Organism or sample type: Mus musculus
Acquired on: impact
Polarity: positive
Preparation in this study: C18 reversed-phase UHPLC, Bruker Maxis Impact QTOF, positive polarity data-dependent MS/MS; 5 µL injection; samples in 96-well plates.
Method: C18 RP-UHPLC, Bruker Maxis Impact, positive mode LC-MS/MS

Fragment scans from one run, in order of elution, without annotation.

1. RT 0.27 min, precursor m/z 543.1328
365.1043 999
543.1315 158
366.1078 115
137.0435 42

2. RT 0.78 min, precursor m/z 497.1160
136.0606 999
437.1528 178
177.0318 156
348.0694 149
293.0980 87
428.0349 82
261.1254 74
137.0620 70
231.0419 54
142.0854 52
130.0482 50
438.1539 48
184.0961 47

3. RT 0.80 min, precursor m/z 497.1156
136.0606 999
177.0318 176
348.0700 165
437.1536 141
261.1271 83
428.0369 81
293.0962 72
130.0488 68
137.0620 60
231.0426 54
184.0961 44
142.0842 43

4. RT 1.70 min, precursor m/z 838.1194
622.0287 999
217.0949 278
144.0798 161
623.0323 139
218.0972 41

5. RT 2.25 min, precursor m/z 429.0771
130.0482 999
191.0468 339
375.0642 339
261.0321 293
88.0212 289
267.0411 183
327.0431 138
172.0605 132
201.0542 126
131.0509 110
259.0744 98
194.0424 98
345.0521 85
372.0848 83
390.0730 82
84.0430 79
338.0945 75
307.0768 75

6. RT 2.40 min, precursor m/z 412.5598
136.0609 999
397.0226 235
335.0638 103
359.0676 76
154.9433 72
137.0583 69
119.0335 64
317.0558 60
136.9317 53
172.9541 53

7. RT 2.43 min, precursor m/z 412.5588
136.0610 999
359.0686 118
154.9418 111
335.0676 89
299.0448 79
397.0223 73
137.0606 50

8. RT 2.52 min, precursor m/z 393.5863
136.0612 999
243.0857 147
341.1247 97
178.0699 77
359.1334 68
232.0836 67
137.0615 65
216.0775 60
172.0863 59
98.9837 47
216.0277 43
130.0474 42

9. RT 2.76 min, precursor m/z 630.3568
630.3556 999
211.1151 223
129.1018 128
353.1816 111
371.1922 90
324.1666 77
341.1966 73
559.3207 70
84.0809 63
212.1237 46
560.3259 41
195.1100 38

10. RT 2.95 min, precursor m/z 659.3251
230.1117 999
459.1782 168
231.1150 155
136.0726 149
213.0856 134
259.1026 110
129.1009 90
398.2018 82
388.1438 78
214.0888 64
199.0682 57
256.0903 52
631.3673 51
133.0593 49
301.1501 45
141.1009 42
460.1869 42
217.0825 40

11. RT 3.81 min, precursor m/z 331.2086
331.2077 999
329.1897 241
149.0617 42

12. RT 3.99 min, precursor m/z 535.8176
148.0029 999
502.2596 306
126.0215 241
462.2658 208
520.2652 184
484.2494 182
337.2503 142
463.2679 100
355.2643 89
319.2419 73
480.2719 70
395.2531 66
481.2726 64
133.0843 62
338.2547 58
503.2661 57
208.0610 54
464.2675 48

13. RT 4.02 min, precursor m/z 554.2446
554.2462 999
536.2391 162
133.0847 145
537.2457 69
124.0774 54
409.1689 49

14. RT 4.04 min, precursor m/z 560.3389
133.0832 999
524.2377 725
558.2397 610
102.0668 439
124.0812 427
557.2455 427
89.0596 408
540.2363 321
525.2497 296
542.2509 258
177.1094 240

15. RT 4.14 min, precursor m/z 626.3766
623.0316 999
624.0333 246
541.0074 117
478.9913 49
133.0848 41

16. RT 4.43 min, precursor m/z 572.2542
516.1838 999
534.1957 560
517.1885 428
570.2192 385
572.2545 371
552.2062 220
554.2471 205
535.2010 151
518.1872 124
462.2715 101
536.1964 73
133.0815 67
177.1131 59
337.2549 57
514.1637 57
227.1440 51

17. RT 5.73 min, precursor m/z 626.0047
623.0325 999
624.0340 180
622.0292 126
541.0081 112
99.9872 45
540.0081 43
559.0189 42

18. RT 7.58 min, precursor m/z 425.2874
425.2882 999
281.1360 59
339.2147 59
355.2142 56

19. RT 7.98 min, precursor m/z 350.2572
331.2149 999
313.2038 516
149.0106 267
295.1935 263
223.0477 245
131.0018 239
112.0281 151
332.2176 128
95.0848 111
314.2096 83
167.0227 65
335.2079 59
231.1415 55
313.2709 55
296.1990 52
121.0302 52
136.0616 44

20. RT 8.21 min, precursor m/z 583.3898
583.3906 999

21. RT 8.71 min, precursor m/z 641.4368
641.4352 999
389.2521 62

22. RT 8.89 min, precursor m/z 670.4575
670.4528 999
283.2618 44
389.2552 39

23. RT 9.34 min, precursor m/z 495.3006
495.2992 999
318.7903 36

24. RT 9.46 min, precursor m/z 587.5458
587.5485 999
558.0200 28

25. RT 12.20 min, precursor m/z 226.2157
148.9606 999
116.9709 576
114.9554 557
150.9555 499
132.9602 302
118.9669 263
126.9655 220
115.9634 210
155.9726 160
158.9534 140
130.9440 115
177.9574 107
134.9613 106
143.9575 105
161.9678 98
133.9756 93
117.9769 92
128.9614 84
